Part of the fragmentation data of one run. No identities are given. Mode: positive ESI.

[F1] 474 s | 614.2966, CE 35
583.1854:999 577.2265:558 529.6223:416 493.0267:358 557.2154:322 595.7327:287 567.7679:262 546.0699:205 535.9261:200 534.6020:173 219.0805:158 568.7242:145 327.2084:133 356.4276:118 401.3681:105 571.1050:100 590.6777:72

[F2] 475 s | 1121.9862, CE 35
990.1150:999 890.2045:441 878.1458:248 991.0718:135 778.2019:108 879.0930:80 790.2587:57 766.1793:55 678.1973:50 666.2776:37 870.3303:35 646.4927:29 838.1229:27 891.2518:24

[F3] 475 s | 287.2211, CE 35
246.0856:999 269.2383:776 203.0861:751 225.1206:509 125.0428:298 174.9112:276 223.0615:271 219.0083:231 241.1640:208 245.2419:202 217.1344:200 229.1682:192 259.2840:167 246.9203:166 199.0657:157 187.1124:130 258.2809:115 276.0182:105 243.0589:102 107.1469:99 250.9389:98 200.9623:90

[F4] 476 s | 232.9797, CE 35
191.8442:999 209.8000:188 217.9851:96 177.0511:77 215.0189:68 194.9297:30 187.0860:22

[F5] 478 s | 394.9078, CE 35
282.9597:999 354.1166:563 383.0459:521 369.0495:388 339.0662:297 377.4170:293 386.9497:229 370.9216:226 348.7226:222 296.7875:216 335.9611:216 230.0013:211 381.1316:202 315.0211:197 245.8758:190 282.1728:184 265.1085:178 231.8329:166 230.8305:160 330.6746:153 237.8737:152 151.0795:135

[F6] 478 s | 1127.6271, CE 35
1109.2909:999

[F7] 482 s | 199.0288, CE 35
157.9958:999 83.0704:445 97.0844:417 106.9963:313 120.9847:260 111.0373:245 69.0201:241 95.0794:223 81.0128:182 92.9788:178 128.1072:156 113.9821:146 181.0822:129 100.0697:124 86.0515:116 78.9839:104 66.9537:102 156.0322:88 163.2052:78 71.9784:77 109.0129:68 125.0838:66

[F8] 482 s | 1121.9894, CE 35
990.2415:999 878.0681:285 778.0185:280 890.2466:208 991.1233:199 779.1391:50 879.3497:49 880.2261:39 969.7424:36 454.1251:28 765.9679:27 891.2942:26 442.1335:23 855.9695:22 758.1329:21 1094.2626:20

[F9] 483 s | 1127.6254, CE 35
1111.0714:999 1084.6351:663

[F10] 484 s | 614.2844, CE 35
568.1354:999 558.7368:988 595.7785:842 560.3913:685 590.9237:482 604.7902:474 270.2780:335 592.8832:282 534.1190:235 579.7109:214 578.4195:184 569.5383:160 587.6254:159

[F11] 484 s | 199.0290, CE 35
157.8698:999 82.9677:377 96.9786:354 111.0476:285 80.9842:225 68.9219:215 121.0804:211 107.0586:205 95.0427:195 93.0363:194 100.0231:118 181.1067:115 66.9552:87 128.0569:78 78.9930:77 125.0121:74 72.0726:74 114.0867:74 156.1917:73 98.0514:68 83.9460:63 85.9619:60

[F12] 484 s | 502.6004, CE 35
478.1924:999 482.1906:690 308.3134:620 291.0308:609 416.1969:466 446.8031:387 484.9299:310 406.2934:309 461.4011:300 178.0798:245 465.2750:243 419.0098:211 428.1380:187 456.0187:176 452.9719:175 281.1837:143 390.0097:121 454.1826:110

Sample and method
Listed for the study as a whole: Petroselinum crispum, blank sample
Mass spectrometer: LTQ-FT (Thermo Fisher Scientific)
Run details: tissue: root; organism: Petroselinum crispum; cultivar: Paramount; treatment: cultivation shelf grown
Project: LC-MS analysis of parsley
Repository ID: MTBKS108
